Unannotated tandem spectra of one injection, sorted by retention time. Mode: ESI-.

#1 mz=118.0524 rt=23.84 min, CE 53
M/Z          I
-------------------------
51.0746      459
72.0093      541
74.0250      999
81.8721      503

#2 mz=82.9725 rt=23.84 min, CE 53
M/Z          I
-------------------------
51.7475      800
57.4515      997
57.8023      852
61.7071      849
72.6560      999

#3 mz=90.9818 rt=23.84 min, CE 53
M/Z          I
-------------------------
58.6753      794
63.5683      999
83.7310      900

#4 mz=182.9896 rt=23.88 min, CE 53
M/Z          I
-------------------------
68.9959      999
112.9872     244

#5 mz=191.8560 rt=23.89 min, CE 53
M/Z          I
-------------------------
51.9277      48
52.0239      46
61.9884      999
65.9729      47
89.9083      56
145.8634     454
163.8743     357

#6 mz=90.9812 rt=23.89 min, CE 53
M/Z          I
-------------------------
54.5747      792
56.1800      803
66.2580      999
73.8929      973
73.9991      991

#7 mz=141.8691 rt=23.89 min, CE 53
M/Z          I
-------------------------
50.6550      712
50.8244      765
55.8935      800
56.6993      688
59.2751      747
61.5265      901
63.0202      915
63.5061      881
70.8261      900
90.5944      999
130.8684     863

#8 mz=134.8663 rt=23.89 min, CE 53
M/Z          I
-------------------------
65.0147      419
66.0100      177
83.0150      100
89.0252      312
92.0264      999
134.8669     525

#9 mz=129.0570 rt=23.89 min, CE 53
M/Z          I
-------------------------
54.0567      161
54.9033      170
70.0834      167
82.0377      174
84.9436      999
87.9400      185
91.9919      292
118.9343     204
120.0075     177

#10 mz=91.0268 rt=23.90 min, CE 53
M/Z          I
-------------------------
50.8836      742
51.6047      952
57.6571      999

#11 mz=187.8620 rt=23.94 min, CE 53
M/Z          I
-------------------------
61.9884      999
141.8696     722
159.8801     478
187.8628     74

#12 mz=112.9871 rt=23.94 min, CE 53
M/Z          I
-------------------------
50.9693      11
52.9948      12
68.9959      999
112.9875     17

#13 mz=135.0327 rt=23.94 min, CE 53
M/Z          I
-------------------------
61.0186      80
65.0146      454
66.0100      235
89.0255      272
92.0262      999
117.9922     87
135.0329     820

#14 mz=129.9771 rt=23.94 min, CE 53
M/Z          I
-------------------------
57.1151      25
61.9885      999
69.6066      31
75.4769      33
82.3155      35
91.9914      69

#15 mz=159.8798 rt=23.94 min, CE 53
M/Z          I
-------------------------
61.9884      669
99.9513      150
107.1180     186
141.8695     999
159.8803     539

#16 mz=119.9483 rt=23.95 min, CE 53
M/Z          I
-------------------------
56.0200      51
61.9884      999
82.0111      52
91.9921      87

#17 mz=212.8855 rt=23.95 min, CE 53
M/Z          I
-------------------------
58.0699      162
61.9882      896
65.0905      158
91.9911      288
99.0922      163
120.9003     999
126.8373     202
184.9035     261

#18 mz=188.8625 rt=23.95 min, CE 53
M/Z          I
-------------------------
61.9884      999
88.9455      118
124.8926     151
142.8701     343
160.8805     156

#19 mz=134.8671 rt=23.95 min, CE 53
M/Z          I
-------------------------
65.0147      288
66.0100      89
77.0956      64
89.0250      209
92.0263      999
134.8667     563

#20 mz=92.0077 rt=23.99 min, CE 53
M/Z          I
-------------------------
57.1007      851
68.1697      844
69.5320      908
75.3496      999
82.7047      994

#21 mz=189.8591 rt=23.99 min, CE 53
M/Z          I
-------------------------
61.9884      999
91.9897      25
143.8667     578
161.8772     400
182.9340     11
189.8595     51

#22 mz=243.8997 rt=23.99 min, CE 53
M/Z          I
-------------------------
61.9884      999
73.9430      23
89.9266      43
91.9911      26
193.2208     22
243.9007     32

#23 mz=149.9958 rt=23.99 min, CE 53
M/Z          I
-------------------------
69.5482      731
75.3335      740
83.3225      771
109.5189     999

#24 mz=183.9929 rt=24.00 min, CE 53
M/Z          I
-------------------------
57.9757      174
67.9900      101
68.9958      999
69.9994      469
83.0536      92
91.9906      252
112.9874     150
133.0906     112
146.8290     109

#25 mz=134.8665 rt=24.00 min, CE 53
M/Z          I
-------------------------
65.0146      543
66.0100      192
89.0254      340
91.9912      193
92.0265      999
102.8991     112
121.9697     100
134.8670     481

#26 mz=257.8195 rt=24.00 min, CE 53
M/Z          I
-------------------------
91.9897      999
103.0495     496
182.9112     505
184.8771     511

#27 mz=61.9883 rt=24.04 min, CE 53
M/Z          I
-------------------------
61.9884      999

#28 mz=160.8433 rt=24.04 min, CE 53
M/Z          I
-------------------------
64.0959      24
72.9685      25
87.0881      27
91.9918      38
160.8436     999

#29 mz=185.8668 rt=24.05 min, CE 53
M/Z          I
-------------------------
55.9269      93
57.9756      148
61.9884      999
91.9899      197
139.8746     677
157.8851     575

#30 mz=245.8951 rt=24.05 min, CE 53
M/Z          I
-------------------------
61.9884      999
76.9970      15
82.0882      15
91.9910      26
116.9632     17

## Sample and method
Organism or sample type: Mus musculus
Instrument: Thermo Q Exactive Orbitrap
Material: duodenum intestinal content
Time: 4 h after injection
Treatment: vehicle (saline)
Sample: treatment group: Vehicle; sample source: Intestinal content; chromatography: HILIC; Merck SeQuant ZIC-HILIC (150 x 2.1 mm, 5 µm)
Study: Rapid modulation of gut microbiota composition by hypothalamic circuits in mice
